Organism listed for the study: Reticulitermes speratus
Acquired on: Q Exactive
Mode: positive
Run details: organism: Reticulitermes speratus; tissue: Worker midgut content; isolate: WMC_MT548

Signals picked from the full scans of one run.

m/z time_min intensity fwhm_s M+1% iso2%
283.225 31.94 2.8e4 63 - -
697.227 31.94 2.8e4 43 - -
522.598 31.94 2.5e4 10 - -
304.305 31.97 2.7e4 39 - -
911.505 31.97 2.5e4 8 - -
276.121 31.97 2.4e4 8 - -
702.508 32.01 1.2e5 23 49 -
740.465 32.01 5.1e4 29 - -
546.452 32.04 1.0e5 11 - -
680.546 32.04 9.9e4 10 46 -
700.236 32.04 9.2e4 9 - -
698.557 32.04 6.2e4 12 - -
736.514 32.04 6.0e4 8 - -
720.539 32.04 5.3e4 16 - -
624.572 32.04 2.9e4 12 - -
887.503 32.08 9.1e4 12 - -
220.039 32.08 8.9e4 78 - -
228.232 32.08 7.2e4 366 - -
245.175 32.08 3.5e4 31 - -
871.531 32.12 1.2e5 14 86 -
859.531 32.12 9.7e4 17 - -
384.347 32.12 8.3e4 10 - -
673.529 32.12 7.3e4 25 - -
767.528 32.12 5.3e4 17 - -
823.531 32.12 4.9e4 17 - -
249.206 32.12 4.2e4 25 - -
392.994 32.12 3.7e4 19 - -
503.107 32.15 1.6e5 12 - -
504.109 32.15 1.0e5 13 - -
533.341 32.15 9.6e4 14 - -
563.164 32.15 9.1e4 8 - -
320.870 32.15 7.7e4 80 37 -
796.585 32.15 6.5e4 15 - -
414.173 32.15 6.5e4 146 - -
613.183 32.15 5.8e4 17 - -
505.106 32.15 5.7e4 8 - -
341.109 32.15 5.2e4 15 - -
242.926 32.15 4.6e4 15 - -
385.220 32.15 4.4e4 38 - -
241.204 32.15 4.4e4 56 - -
238.064 32.15 4.2e4 89 - -
322.868 32.15 4.0e4 25 - -
294.867 32.15 3.9e4 28 - -
231.159 32.15 3.7e4 41 - -
330.008 32.15 3.4e4 34 - -
338.009 32.15 3.3e4 23 - -
366.866 32.15 3.2e4 34 - -
226.159 32.15 2.9e4 21 - -
282.905 32.15 2.7e4 25 - -
716.560 32.18 1.6e5 15 57 -
573.900 32.18 1.1e5 80 - -
620.502 32.18 6.1e4 17 - -
364.986 32.18 4.8e4 42 - -
239.143 32.18 3.8e4 23 - -
345.018 32.18 3.1e4 65 - -
925.520 32.22 1.2e5 10 61 -
304.264 32.22 5.9e4 23 - -
290.913 32.22 5.7e4 21 - -
260.194 32.22 5.3e4 64 - -
265.138 32.22 5.1e4 199 - -
745.587 32.25 1.7e5 10 - -
691.539 32.25 1.6e5 17 55 -
331.002 32.25 1.1e5 36 - -
664.491 32.25 8.2e4 11 - -
373.963 32.29 2.5e4 17 - -
278.160 32.29 2.5e4 13 - -
318.228 32.29 2.4e4 11 - -
586.439 32.33 1.1e5 11 - -
784.488 32.33 1.1e5 11 46 -
800.461 32.33 8.8e4 11 - -
480.478 32.33 7.1e4 9 - -
824.477 32.33 5.4e4 11 - -
757.556 32.33 3.9e4 17 - -
254.881 32.33 2.5e4 94 - -
687.203 32.33 2.4e4 17 - -
699.485 32.36 3.6e4 17 - -
368.389 32.39 8.3e4 10 - -
737.557 32.39 6.2e4 12 - -
831.497 32.39 4.4e4 13 - -
847.570 32.43 9.8e4 8 31 -
864.597 32.43 9.6e4 13 72 -
304.266 32.43 6.2e4 25 - -
816.505 32.43 5.3e4 13 - -
869.554 32.43 5.0e4 8 - -
891.529 32.43 4.7e4 13 - -
838.499 32.43 3.7e4 14 - -
854.463 32.43 3.3e4 13 - -
359.994 32.43 3.2e4 49 - -
266.938 32.43 3.0e4 53 - -
372.883 32.43 2.5e4 38 - -
510.488 32.46 1.1e5 13 - -
697.526 32.46 5.9e4 17 52 -
822.525 32.46 5.1e4 14 78 -
532.470 32.46 3.8e4 8 - -
357.236 32.46 3.5e4 25 - -
385.754 32.46 2.7e4 12 - -
814.523 32.50 1.2e5 19 40 -
728.523 32.50 1.1e5 13 39 -
647.540 32.50 1.1e5 27 - -
830.496 32.50 8.1e4 17 - -
